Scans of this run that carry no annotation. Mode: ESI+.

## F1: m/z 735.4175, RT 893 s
| m/z | rel. int. |
|---|---|
| 329.2719 | 19 |
| 373.0227 | 17 |
| 488.2098 | 20 |
| 513.2093 | 17 |
| 516.2729 | 20 |
| 534.2756 | 20 |
| 616.4660 | 26 |
| 652.7460 | 23 |
| 653.0248 | 147 |
| 653.3575 | 999 |
| 654.3561 | 630 |
| 655.3106 | 103 |
| 655.4578 | 30 |
| 656.2274 | 53 |
| 672.3710 | 43 |
| 673.3998 | 21 |
| 675.4059 | 21 |
| 717.3343 | 19 |

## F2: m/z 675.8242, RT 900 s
| m/z | rel. int. |
|---|---|
| 217.9701 | 266 |
| 234.0801 | 999 |
| 235.1425 | 190 |
| 263.0083 | 322 |
| 335.9903 | 101 |
| 418.9697 | 946 |
| 420.0474 | 236 |
| 436.0954 | 130 |
| 449.0590 | 99 |
| 491.1685 | 102 |
| 541.2117 | 929 |
| 542.2770 | 247 |
| 627.3676 | 93 |
| 655.4523 | 316 |
| 656.4170 | 250 |
| 657.4110 | 101 |
| 658.3835 | 136 |
| 673.3037 | 178 |

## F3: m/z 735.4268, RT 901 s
| m/z | rel. int. |
|---|---|
| 438.1238 | 40 |
| 448.0804 | 57 |
| 450.1062 | 117 |
| 466.1280 | 44 |
| 602.2638 | 118 |
| 603.2566 | 141 |
| 604.3032 | 86 |
| 616.3310 | 125 |
| 617.3148 | 67 |
| 653.3615 | 999 |
| 654.3611 | 755 |
| 655.1094 | 83 |
| 655.3870 | 104 |
| 672.3666 | 408 |
| 673.3910 | 320 |
| 674.3685 | 109 |
| 675.3397 | 45 |
| 698.3974 | 44 |

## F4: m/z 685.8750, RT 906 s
| m/z | rel. int. |
|---|---|
| 245.9880 | 338 |
| 256.0322 | 350 |
| 388.0968 | 370 |
| 436.1601 | 340 |
| 437.0771 | 273 |
| 448.2088 | 397 |
| 450.0995 | 999 |
| 452.1340 | 362 |
| 464.1639 | 272 |
| 466.1169 | 937 |
| 480.1554 | 263 |
| 615.4287 | 341 |
| 656.4683 | 285 |
| 658.3537 | 300 |
| 666.5694 | 566 |
| 667.4380 | 276 |
| 668.4398 | 377 |
| 683.4541 | 617 |

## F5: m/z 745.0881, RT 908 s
| m/z | rel. int. |
|---|---|
| 220.1127 | 24 |
| 462.9282 | 19 |
| 506.2932 | 19 |
| 510.2471 | 29 |
| 511.2581 | 19 |
| 514.2406 | 20 |
| 556.1835 | 25 |
| 607.3192 | 192 |
| 608.2661 | 65 |
| 610.2216 | 26 |
| 663.3435 | 999 |
| 664.4111 | 372 |
| 665.2933 | 96 |
| 666.3771 | 22 |
| 695.4343 | 20 |
| 724.4806 | 55 |
| 725.3793 | 30 |
| 739.5146 | 25 |

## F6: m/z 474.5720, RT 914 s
| m/z | rel. int. |
|---|---|
| 159.0179 | 11 |
| 175.1080 | 30 |
| 218.0876 | 414 |
| 219.1299 | 60 |
| 232.1649 | 12 |
| 234.0607 | 43 |
| 242.0777 | 14 |
| 244.1645 | 13 |
| 258.0859 | 23 |
| 260.0633 | 92 |
| 261.1425 | 14 |
| 288.0180 | 176 |
| 289.0295 | 50 |
| 306.0480 | 335 |
| 307.0363 | 65 |
| 456.2375 | 999 |
| 457.2670 | 336 |
| 458.2157 | 39 |

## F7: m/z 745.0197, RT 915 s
| m/z | rel. int. |
|---|---|
| 218.0439 | 48 |
| 220.0642 | 63 |
| 220.2756 | 61 |
| 260.0499 | 49 |
| 507.0974 | 83 |
| 508.2085 | 100 |
| 510.3047 | 218 |
| 511.1976 | 50 |
| 524.1647 | 42 |
| 556.1771 | 57 |
| 607.3767 | 164 |
| 608.3143 | 106 |
| 629.3638 | 58 |
| 631.3326 | 75 |
| 663.3965 | 999 |
| 664.3529 | 504 |
| 665.3805 | 86 |
| 716.5792 | 75 |

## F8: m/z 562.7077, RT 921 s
| m/z | rel. int. |
|---|---|
| 232.0737 | 22 |
| 260.0552 | 999 |
| 261.0606 | 126 |
| 262.1126 | 21 |
| 265.1244 | 29 |
| 278.0674 | 62 |
| 281.0506 | 18 |
| 288.0419 | 22 |
| 306.0503 | 631 |
| 307.0383 | 109 |
| 318.0433 | 20 |
| 335.9484 | 18 |
| 338.0935 | 48 |
| 480.2741 | 17 |
| 516.3252 | 30 |
| 542.2222 | 18 |
| 544.3370 | 151 |
| 545.3950 | 54 |

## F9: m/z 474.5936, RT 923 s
| m/z | rel. int. |
|---|---|
| 135.0834 | 59 |
| 159.0410 | 85 |
| 191.1275 | 81 |
| 218.0745 | 602 |
| 219.0301 | 142 |
| 234.0647 | 139 |
| 258.0384 | 295 |
| 258.9722 | 58 |
| 260.0682 | 325 |
| 261.0576 | 78 |
| 270.0991 | 68 |
| 288.0137 | 244 |
| 296.0609 | 110 |
| 306.0333 | 848 |
| 307.0720 | 185 |
| 432.2235 | 64 |
| 456.2152 | 999 |
| 457.2726 | 253 |

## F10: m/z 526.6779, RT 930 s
| m/z | rel. int. |
|---|---|
| 147.0173 | 13 |
| 175.1108 | 26 |
| 177.1102 | 84 |
| 187.1049 | 37 |
| 205.0407 | 186 |
| 206.0517 | 23 |
| 257.1700 | 19 |
| 259.1325 | 186 |
| 260.0645 | 114 |
| 276.1801 | 31 |
| 276.9668 | 18 |
| 286.1223 | 29 |
| 303.6862 | 24 |
| 304.1166 | 999 |
| 305.1252 | 205 |
| 508.3218 | 139 |
| 509.2181 | 45 |
| 509.3931 | 22 |

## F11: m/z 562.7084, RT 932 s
| m/z | rel. int. |
|---|---|
| 194.9281 | 23 |
| 248.0443 | 21 |
| 258.0740 | 42 |
| 260.0535 | 999 |
| 261.0448 | 167 |
| 262.0829 | 26 |
| 271.9424 | 30 |
| 276.0836 | 22 |
| 306.0551 | 113 |
| 307.1006 | 48 |
| 308.0020 | 48 |
| 313.0878 | 26 |
| 343.0479 | 20 |
| 514.3413 | 25 |
| 517.1857 | 21 |
| 532.4015 | 88 |
| 543.3727 | 23 |
| 544.3020 | 30 |

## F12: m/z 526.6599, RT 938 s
| m/z | rel. int. |
|---|---|
| 177.0807 | 70 |
| 187.0712 | 57 |
| 205.0393 | 320 |
| 218.0954 | 45 |
| 257.0103 | 40 |
| 259.1151 | 199 |
| 260.0463 | 246 |
| 275.0998 | 69 |
| 276.1482 | 79 |
| 304.1072 | 987 |
| 305.0344 | 144 |
| 327.0233 | 54 |
| 480.3244 | 67 |
| 498.3195 | 204 |
| 499.3464 | 53 |
| 508.2974 | 999 |
| 509.2514 | 505 |
| 510.2365 | 74 |

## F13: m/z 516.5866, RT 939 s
| m/z | rel. int. |
|---|---|
| 247.0858 | 74 |
| 260.0490 | 187 |
| 261.0571 | 80 |
| 262.0950 | 75 |
| 264.1713 | 197 |
| 265.1548 | 986 |
| 266.0888 | 207 |
| 282.1634 | 68 |
| 292.1628 | 999 |
| 293.1661 | 143 |
| 310.1271 | 903 |
| 311.1277 | 129 |
| 338.0966 | 503 |
| 339.1394 | 92 |
| 468.2068 | 147 |
| 486.2357 | 61 |
| 488.3183 | 100 |
| 498.3224 | 185 |

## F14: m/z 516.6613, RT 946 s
| m/z | rel. int. |
|---|---|
| 247.1697 | 112 |
| 260.0585 | 168 |
| 264.1177 | 153 |
| 265.1306 | 999 |
| 266.1054 | 157 |
| 282.0817 | 85 |
| 292.1374 | 640 |
| 293.0684 | 141 |
| 308.1463 | 47 |
| 310.1264 | 683 |
| 311.2379 | 83 |
| 338.0672 | 411 |
| 339.0789 | 57 |
| 440.3308 | 61 |
| 468.3230 | 200 |
| 470.2615 | 58 |
| 498.3168 | 128 |
| 499.2793 | 63 |

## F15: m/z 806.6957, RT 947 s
| m/z | rel. int. |
|---|---|
| 287.0409 | 47 |
| 421.0824 | 37 |
| 425.0249 | 29 |
| 438.9918 | 62 |
| 457.0501 | 39 |
| 499.1982 | 31 |
| 509.2244 | 42 |
| 629.3452 | 46 |
| 656.3734 | 30 |
| 726.4417 | 157 |
| 727.5398 | 61 |
| 728.5156 | 46 |
| 744.4573 | 32 |
| 759.4459 | 31 |
| 786.4908 | 210 |
| 787.5512 | 108 |
| 788.5607 | 999 |
| 789.4968 | 431 |

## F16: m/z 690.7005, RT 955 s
| m/z | rel. int. |
|---|---|
| 218.0340 | 324 |
| 234.0455 | 458 |
| 261.0843 | 184 |
| 283.2940 | 243 |
| 349.9621 | 193 |
| 451.1267 | 230 |
| 452.1130 | 308 |
| 465.1331 | 187 |
| 548.3038 | 236 |
| 571.2777 | 311 |
| 576.5219 | 190 |
| 577.3171 | 663 |
| 621.6452 | 238 |
| 656.3783 | 242 |
| 670.4241 | 999 |
| 671.3571 | 442 |
| 672.3759 | 624 |
| 673.4368 | 262 |

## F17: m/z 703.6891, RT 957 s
| m/z | rel. int. |
|---|---|
| 262.9737 | 175 |
| 364.0377 | 45 |
| 418.9977 | 706 |
| 419.9793 | 202 |
| 452.2054 | 49 |
| 466.1549 | 67 |
| 468.1135 | 64 |
| 569.2859 | 999 |
| 570.2852 | 231 |
| 591.1497 | 41 |
| 621.4056 | 86 |
| 681.4355 | 147 |
| 682.4172 | 166 |
| 683.4048 | 138 |
| 685.4189 | 75 |
| 697.4844 | 55 |
| 699.4540 | 75 |
| 700.6074 | 39 |

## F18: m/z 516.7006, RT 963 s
| m/z | rel. int. |
|---|---|
| 189.0992 | 43 |
| 236.0905 | 24 |
| 247.1288 | 87 |
| 264.1089 | 75 |
| 265.1497 | 999 |
| 266.1384 | 161 |
| 275.1000 | 20 |
| 280.1452 | 34 |
| 282.2249 | 48 |
| 290.2020 | 25 |
| 292.1117 | 740 |
| 293.1597 | 116 |
| 310.1344 | 428 |
| 311.0555 | 96 |
| 338.1002 | 480 |
| 339.1323 | 123 |
| 488.3500 | 75 |
| 498.3659 | 22 |

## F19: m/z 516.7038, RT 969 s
| m/z | rel. int. |
|---|---|
| 149.0149 | 41 |
| 189.0775 | 44 |
| 216.2381 | 32 |
| 247.0898 | 47 |
| 264.2238 | 213 |
| 265.1478 | 999 |
| 266.1207 | 187 |
| 280.1000 | 43 |
| 282.1297 | 76 |
| 292.1466 | 880 |
| 293.0988 | 151 |
| 294.2037 | 53 |
| 310.1440 | 659 |
| 311.1357 | 87 |
| 338.1049 | 388 |
| 339.0046 | 27 |
| 429.9598 | 33 |
| 488.2803 | 79 |

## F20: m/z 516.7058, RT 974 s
| m/z | rel. int. |
|---|---|
| 149.0884 | 52 |
| 238.2464 | 25 |
| 247.1232 | 50 |
| 260.1255 | 40 |
| 264.1467 | 119 |
| 265.1352 | 999 |
| 266.1284 | 210 |
| 274.0976 | 40 |
| 280.1203 | 28 |
| 282.1169 | 51 |
| 292.1002 | 781 |
| 293.1088 | 135 |
| 310.1068 | 516 |
| 311.2177 | 75 |
| 338.1086 | 412 |
| 339.1491 | 76 |
| 488.2441 | 54 |
| 498.2897 | 43 |

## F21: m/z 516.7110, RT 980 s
| m/z | rel. int. |
|---|---|
| 149.1238 | 27 |
| 163.0736 | 32 |
| 247.1250 | 89 |
| 260.0621 | 27 |
| 264.1582 | 152 |
| 265.1302 | 999 |
| 266.1164 | 156 |
| 280.1758 | 46 |
| 282.1651 | 46 |
| 292.1367 | 715 |
| 293.0677 | 95 |
| 310.0930 | 464 |
| 311.1076 | 86 |
| 338.1035 | 352 |
| 339.0637 | 43 |
| 468.2952 | 25 |
| 488.3636 | 71 |
| 498.3072 | 45 |

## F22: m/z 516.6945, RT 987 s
| m/z | rel. int. |
|---|---|
| 149.0507 | 51 |
| 248.1290 | 33 |
| 260.0654 | 677 |
| 261.0513 | 114 |
| 264.1772 | 111 |
| 265.1071 | 999 |
| 266.1611 | 264 |
| 267.2633 | 31 |
| 278.0023 | 60 |
| 282.1322 | 31 |
| 292.1076 | 616 |
| 293.1407 | 95 |
| 310.1016 | 585 |
| 311.1122 | 103 |
| 338.0870 | 370 |
| 339.0493 | 60 |
| 488.2391 | 38 |
| 498.2582 | 39 |

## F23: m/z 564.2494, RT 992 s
| m/z | rel. int. |
|---|---|
| 260.0615 | 999 |
| 261.0836 | 174 |
| 516.2168 | 15 |
| 516.6083 | 24 |
| 517.3105 | 253 |
| 518.2292 | 37 |

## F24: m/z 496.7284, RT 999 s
| m/z | rel. int. |
|---|---|
| 177.0691 | 48 |
| 187.2361 | 30 |
| 234.0452 | 209 |
| 244.0759 | 43 |
| 246.0392 | 82 |
| 247.0240 | 31 |
| 260.0950 | 160 |
| 260.9894 | 66 |
| 262.1025 | 67 |
| 272.1102 | 40 |
| 283.0687 | 53 |
| 290.1686 | 162 |
| 300.1149 | 32 |
| 324.0627 | 32 |
| 438.1969 | 30 |
| 466.2339 | 999 |
| 467.3183 | 304 |
| 468.2194 | 38 |

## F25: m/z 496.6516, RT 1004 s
| m/z | rel. int. |
|---|---|
| 175.1109 | 20 |
| 177.0723 | 33 |
| 189.0019 | 23 |
| 234.1154 | 44 |
| 245.1591 | 39 |
| 246.0848 | 37 |
| 260.1403 | 51 |
| 262.1081 | 78 |
| 272.0985 | 39 |
| 290.1289 | 350 |
| 291.1224 | 70 |
| 298.0962 | 40 |
| 438.2647 | 25 |
| 448.1980 | 23 |
| 466.2633 | 999 |
| 467.2529 | 324 |
| 468.2866 | 114 |
| 478.1821 | 19 |

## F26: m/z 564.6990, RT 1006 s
| m/z | rel. int. |
|---|---|
| 161.0095 | 47 |
| 243.9355 | 30 |
| 260.0655 | 999 |
| 261.0258 | 172 |
| 273.2093 | 26 |
| 396.0323 | 29 |
| 436.1630 | 41 |
| 482.3239 | 36 |
| 495.0537 | 19 |
| 509.9598 | 39 |
| 517.0386 | 18 |
| 517.2703 | 118 |
| 518.2098 | 57 |
| 532.2650 | 31 |
| 533.2828 | 24 |
| 545.1298 | 66 |
| 547.1779 | 22 |
| 562.4421 | 56 |

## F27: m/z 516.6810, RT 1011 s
| m/z | rel. int. |
|---|---|
| 189.1441 | 35 |
| 247.1658 | 70 |
| 260.0786 | 273 |
| 261.0815 | 44 |
| 262.0606 | 36 |
| 264.1501 | 105 |
| 265.1122 | 999 |
| 266.1072 | 151 |
| 282.2249 | 107 |
| 291.1478 | 35 |
| 292.1183 | 627 |
| 293.1130 | 124 |
| 310.1152 | 466 |
| 311.1386 | 71 |
| 338.0830 | 389 |
| 339.0847 | 36 |
| 488.2988 | 125 |
| 498.2632 | 134 |

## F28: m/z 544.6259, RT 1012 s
| m/z | rel. int. |
|---|---|
| 189.0847 | 35 |
| 232.1197 | 143 |
| 233.1136 | 31 |
| 248.0897 | 53 |
| 260.0739 | 390 |
| 261.0535 | 80 |
| 276.0688 | 283 |
| 277.1070 | 49 |
| 287.0437 | 70 |
| 288.0441 | 999 |
| 289.0099 | 143 |
| 290.0276 | 35 |
| 318.0294 | 159 |
| 498.2359 | 64 |
| 516.3304 | 348 |
| 517.3309 | 122 |
| 526.3197 | 82 |
| 527.2980 | 30 |

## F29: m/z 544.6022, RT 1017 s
| m/z | rel. int. |
|---|---|
| 232.0536 | 130 |
| 233.1158 | 66 |
| 260.0496 | 362 |
| 261.0224 | 57 |
| 262.0375 | 63 |
| 274.1391 | 49 |
| 276.0240 | 384 |
| 286.9926 | 105 |
| 288.0347 | 999 |
| 289.0301 | 216 |
| 290.0219 | 66 |
| 310.1456 | 70 |
| 318.0503 | 141 |
| 319.0303 | 56 |
| 498.3040 | 159 |
| 516.3422 | 477 |
| 517.2957 | 152 |
| 526.2819 | 71 |

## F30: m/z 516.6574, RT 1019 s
| m/z | rel. int. |
|---|---|
| 177.0045 | 75 |
| 247.1308 | 87 |
| 260.0497 | 235 |
| 264.1646 | 96 |
| 265.1090 | 999 |
| 266.1179 | 190 |
| 280.1483 | 56 |
| 290.0219 | 61 |
| 292.1329 | 632 |
| 293.0323 | 131 |
| 310.0946 | 544 |
| 338.1233 | 300 |
| 339.0614 | 136 |
| 470.2340 | 280 |
| 480.3031 | 66 |
| 488.3184 | 120 |
| 498.3211 | 287 |
| 499.2835 | 68 |

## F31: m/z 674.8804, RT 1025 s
| m/z | rel. int. |
|---|---|
| 260.1042 | 185 |
| 338.0232 | 24 |
| 393.1260 | 86 |
| 419.0790 | 133 |
| 420.1641 | 25 |
| 424.1980 | 33 |
| 425.2025 | 26 |
| 436.1771 | 68 |
| 450.2059 | 71 |
| 451.1712 | 35 |
| 466.1596 | 85 |
| 516.3705 | 64 |
| 592.9119 | 26 |
| 593.2648 | 111 |
| 607.3623 | 26 |
| 654.4497 | 78 |
| 656.4448 | 999 |
| 657.4409 | 388 |

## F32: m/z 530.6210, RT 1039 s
| m/z | rel. int. |
|---|---|
| 159.0846 | 84 |
| 260.0295 | 320 |
| 278.0749 | 292 |
| 279.1128 | 999 |
| 280.1273 | 299 |
| 281.1767 | 143 |
| 296.1456 | 73 |
| 306.0941 | 931 |
| 307.1323 | 264 |
| 309.1378 | 99 |
| 324.0992 | 725 |
| 325.2104 | 57 |
| 351.8972 | 70 |
| 352.1347 | 457 |
| 353.1236 | 136 |
| 448.8365 | 55 |
| 494.4284 | 58 |
| 500.3014 | 82 |

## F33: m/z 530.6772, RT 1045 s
| m/z | rel. int. |
|---|---|
| 164.9585 | 40 |
| 260.0179 | 125 |
| 260.7719 | 61 |
| 261.2064 | 42 |
| 278.1110 | 339 |
| 279.1711 | 999 |
| 280.0798 | 178 |
| 287.9619 | 55 |
| 306.1368 | 839 |
| 307.1253 | 168 |
| 324.1134 | 444 |
| 325.0936 | 243 |
| 352.0552 | 240 |
| 353.0513 | 122 |
| 443.0218 | 42 |
| 502.2340 | 70 |
| 509.5616 | 64 |
| 513.2773 | 82 |

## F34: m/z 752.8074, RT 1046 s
| m/z | rel. int. |
|---|---|
| 290.2094 | 35 |
| 328.1297 | 62 |
| 496.1949 | 101 |
| 497.1701 | 54 |
| 516.3230 | 263 |
| 517.3043 | 159 |
| 519.3925 | 37 |
| 546.2656 | 61 |
| 552.3799 | 42 |
| 553.3488 | 35 |
| 570.5764 | 55 |
| 588.3184 | 37 |
| 622.9911 | 46 |
| 668.3259 | 61 |
| 709.2937 | 37 |
| 734.6010 | 999 |
| 735.5619 | 419 |
| 744.4556 | 42 |

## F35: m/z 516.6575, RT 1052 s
| m/z | rel. int. |
|---|---|
| 189.1680 | 38 |
| 232.1096 | 49 |
| 247.0862 | 55 |
| 260.0613 | 112 |
| 261.0367 | 64 |
| 265.1115 | 222 |
| 266.0589 | 50 |
| 292.1066 | 999 |
| 293.0811 | 140 |
| 310.1389 | 203 |
| 311.1210 | 33 |
| 338.1104 | 379 |
| 339.1071 | 68 |
| 408.2723 | 43 |
| 455.1305 | 119 |
| 456.0111 | 37 |
| 488.2903 | 57 |
| 498.3223 | 39 |

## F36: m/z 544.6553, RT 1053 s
| m/z | rel. int. |
|---|---|
| 188.9762 | 52 |
| 232.0719 | 308 |
| 244.0899 | 45 |
| 260.0414 | 333 |
| 261.1866 | 68 |
| 280.0193 | 33 |
| 287.0322 | 31 |
| 288.0093 | 999 |
| 289.0484 | 236 |
| 320.2404 | 41 |
| 460.0472 | 42 |
| 460.8668 | 32 |
| 498.2496 | 59 |
| 516.2735 | 171 |
| 516.4048 | 35 |
| 517.2775 | 74 |
| 526.2761 | 57 |
| 527.4089 | 30 |

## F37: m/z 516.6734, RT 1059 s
| m/z | rel. int. |
|---|---|
| 189.0937 | 108 |
| 247.0500 | 73 |
| 259.9932 | 50 |
| 264.0442 | 40 |
| 265.0821 | 264 |
| 266.1341 | 169 |
| 280.2416 | 42 |
| 292.0882 | 999 |
| 292.8680 | 41 |
| 293.1044 | 138 |
| 310.1283 | 252 |
| 311.1014 | 86 |
| 338.1258 | 554 |
| 339.0905 | 97 |
| 455.0194 | 230 |
| 456.1832 | 148 |
| 488.1498 | 76 |
| 498.3361 | 142 |

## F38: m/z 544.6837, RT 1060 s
| m/z | rel. int. |
|---|---|
| 232.1148 | 384 |
| 232.9468 | 172 |
| 244.1423 | 53 |
| 246.0517 | 68 |
| 259.8432 | 71 |
| 260.0564 | 330 |
| 261.1126 | 104 |
| 263.1023 | 68 |
| 288.0363 | 999 |
| 289.0049 | 90 |
| 290.9905 | 49 |
| 318.0710 | 68 |
| 320.1993 | 58 |
| 351.3659 | 61 |
| 474.1162 | 55 |
| 503.1789 | 56 |
| 516.3052 | 286 |
| 539.1475 | 53 |

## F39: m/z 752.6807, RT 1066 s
| m/z | rel. int. |
|---|---|
| 514.2039 | 178 |
| 516.4380 | 204 |
| 517.4149 | 205 |
| 518.4131 | 184 |
| 571.3677 | 127 |
| 588.2450 | 101 |
| 632.8042 | 123 |
| 634.2405 | 137 |
| 668.3642 | 85 |
| 669.0533 | 223 |
| 670.6782 | 80 |
| 673.4910 | 81 |
| 677.2408 | 153 |
| 693.1783 | 84 |
| 716.5032 | 262 |
| 734.5175 | 999 |
| 735.4524 | 127 |
| 741.0684 | 134 |

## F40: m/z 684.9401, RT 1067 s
| m/z | rel. int. |
|---|---|
| 311.1780 | 57 |
| 411.0215 | 65 |
| 426.0843 | 44 |
| 481.1158 | 72 |
| 536.6171 | 66 |
| 549.0586 | 33 |
| 569.3654 | 73 |
| 597.2358 | 55 |
| 603.1166 | 72 |
| 621.3026 | 30 |
| 626.9926 | 31 |
| 648.5220 | 47 |
| 662.1506 | 94 |
| 666.6650 | 999 |
| 667.2192 | 45 |
| 667.5191 | 158 |
| 667.7210 | 361 |
| 668.1026 | 59 |

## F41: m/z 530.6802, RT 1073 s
| m/z | rel. int. |
|---|---|
| 176.0530 | 188 |
| 252.2092 | 289 |
| 260.8707 | 125 |
| 261.0393 | 101 |
| 279.1115 | 934 |
| 280.0633 | 174 |
| 305.9903 | 482 |
| 306.1579 | 294 |
| 306.3708 | 129 |
| 307.1284 | 237 |
| 324.2946 | 999 |
| 352.0382 | 289 |
| 409.2720 | 109 |
| 432.1469 | 182 |
| 448.8027 | 124 |
| 496.8028 | 119 |
| 500.3030 | 216 |
| 514.1161 | 124 |

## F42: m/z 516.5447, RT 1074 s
| m/z | rel. int. |
|---|---|
| 258.0231 | 142 |
| 260.0383 | 264 |
| 261.0301 | 241 |
| 262.0725 | 132 |
| 265.0714 | 544 |
| 266.0876 | 109 |
| 292.1331 | 875 |
| 310.0793 | 421 |
| 338.1152 | 536 |
| 372.9594 | 98 |
| 433.9946 | 95 |
| 455.1052 | 999 |
| 456.1402 | 409 |
| 457.1993 | 127 |
| 475.8909 | 94 |
| 488.4225 | 140 |
| 494.4911 | 88 |
| 495.0661 | 111 |

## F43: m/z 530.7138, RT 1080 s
| m/z | rel. int. |
|---|---|
| 230.9905 | 260 |
| 278.0237 | 346 |
| 279.1433 | 999 |
| 288.2091 | 128 |
| 296.1147 | 87 |
| 306.0542 | 264 |
| 324.1467 | 97 |
| 351.9902 | 171 |
| 444.0536 | 112 |
| 470.0841 | 135 |
| 471.9277 | 99 |
| 472.1511 | 130 |
| 484.5220 | 151 |
| 487.2241 | 186 |
| 501.1485 | 110 |
| 502.4535 | 274 |
| 512.9902 | 86 |
| 522.1787 | 86 |

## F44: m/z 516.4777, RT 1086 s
| m/z | rel. int. |
|---|---|
| 247.2720 | 67 |
| 264.2421 | 74 |
| 265.1268 | 275 |
| 292.1176 | 289 |
| 310.1727 | 236 |
| 311.3342 | 125 |
| 338.1281 | 281 |
| 386.8377 | 102 |
| 434.1159 | 77 |
| 443.3344 | 89 |
| 455.0666 | 999 |
| 455.9563 | 240 |
| 470.3048 | 87 |
| 472.3671 | 69 |
| 478.8457 | 79 |
| 483.9445 | 99 |
| 487.2979 | 86 |
| 488.2124 | 105 |

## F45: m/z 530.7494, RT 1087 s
| m/z | rel. int. |
|---|---|
| 235.9587 | 186 |
| 279.0620 | 237 |
| 279.3216 | 457 |
| 280.0222 | 293 |
| 306.1984 | 220 |
| 307.0899 | 450 |
| 307.2410 | 244 |
| 324.1470 | 487 |
| 329.0855 | 208 |
| 351.9933 | 309 |
| 353.1158 | 291 |
| 414.8966 | 313 |
| 434.9904 | 229 |
| 470.0255 | 999 |
| 471.0987 | 196 |
| 505.5814 | 190 |
| 511.8343 | 360 |
| 515.1781 | 805 |

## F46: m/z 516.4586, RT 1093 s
| m/z | rel. int. |
|---|---|
| 205.0844 | 86 |
| 260.1100 | 435 |
| 265.1789 | 350 |
| 284.8657 | 194 |
| 292.1187 | 126 |
| 310.1274 | 114 |
| 338.1008 | 404 |
| 367.0820 | 159 |
| 434.1156 | 72 |
| 435.8653 | 80 |
| 455.1362 | 999 |
| 455.9722 | 204 |
| 468.0221 | 83 |
| 473.0219 | 81 |
| 474.7719 | 116 |
| 488.1781 | 92 |
| 498.2732 | 92 |
| 498.4184 | 73 |

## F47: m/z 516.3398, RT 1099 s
| m/z | rel. int. |
|---|---|
| 265.3067 | 147 |
| 281.2314 | 109 |
| 292.0422 | 401 |
| 310.1645 | 211 |
| 338.1779 | 149 |
| 339.1334 | 104 |
| 349.0260 | 86 |
| 433.9396 | 170 |
| 437.0374 | 139 |
| 455.0947 | 999 |
| 456.0558 | 118 |
| 457.0577 | 99 |
| 468.1154 | 83 |
| 473.8707 | 200 |
| 474.7724 | 143 |
| 478.0845 | 121 |
| 488.3030 | 118 |
| 496.9153 | 76 |

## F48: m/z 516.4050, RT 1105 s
| m/z | rel. int. |
|---|---|
| 264.2092 | 78 |
| 265.1899 | 362 |
| 281.3035 | 58 |
| 292.1682 | 315 |
| 293.8652 | 61 |
| 328.9902 | 66 |
| 336.8971 | 108 |
| 338.1459 | 156 |
| 365.9905 | 61 |
| 366.8965 | 97 |
| 419.0563 | 102 |
| 437.1075 | 126 |
| 455.0611 | 999 |
| 456.0861 | 186 |
| 457.0730 | 137 |
| 460.9903 | 72 |
| 474.0230 | 75 |
| 491.4928 | 71 |

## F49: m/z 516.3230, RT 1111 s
| m/z | rel. int. |
|---|---|
| 190.0219 | 83 |
| 265.0233 | 77 |
| 276.0843 | 75 |
| 278.9906 | 95 |
| 280.2406 | 49 |
| 292.1100 | 76 |
| 310.1837 | 149 |
| 349.0845 | 47 |
| 350.4277 | 53 |
| 419.2410 | 64 |
| 454.4615 | 59 |
| 455.0785 | 999 |
| 456.0212 | 169 |
| 474.9276 | 63 |
| 475.1862 | 50 |
| 475.8744 | 51 |
| 495.0545 | 65 |
| 498.1033 | 260 |

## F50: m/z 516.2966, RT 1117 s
| m/z | rel. int. |
|---|---|
| 260.1464 | 57 |
| 265.0216 | 60 |
| 291.8655 | 71 |
| 292.1173 | 149 |
| 296.9594 | 100 |
| 385.0346 | 92 |
| 455.0488 | 999 |
| 456.0627 | 396 |
| 457.1034 | 340 |
| 469.3649 | 61 |
| 474.3052 | 82 |
| 477.3653 | 75 |
| 486.1170 | 87 |
| 493.0531 | 74 |
| 496.1180 | 115 |
| 496.4638 | 106 |
| 499.1287 | 67 |
| 505.0548 | 156 |

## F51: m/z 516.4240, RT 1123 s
| m/z | rel. int. |
|---|---|
| 265.1597 | 254 |
| 267.0217 | 121 |
| 292.1075 | 247 |
| 310.1220 | 133 |
| 311.0529 | 56 |
| 338.1309 | 61 |
| 367.9901 | 68 |
| 386.9908 | 76 |
| 455.1034 | 999 |
| 456.1290 | 445 |
| 458.0421 | 74 |
| 473.8046 | 129 |
| 474.3687 | 110 |
| 486.1155 | 90 |
| 495.5846 | 69 |
| 497.9738 | 88 |
| 498.3315 | 93 |
| 499.2718 | 82 |

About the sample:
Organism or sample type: Fungi
Acquired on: amaZon X
Preparation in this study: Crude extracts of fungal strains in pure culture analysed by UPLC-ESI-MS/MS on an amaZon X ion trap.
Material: crude extract of pure fungal culture
Setting: root endosphere isolate
Method: UPLC-ESI-MS/MS, amaZon X
Data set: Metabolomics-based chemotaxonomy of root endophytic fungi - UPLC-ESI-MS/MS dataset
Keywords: Endophytes, Fungi
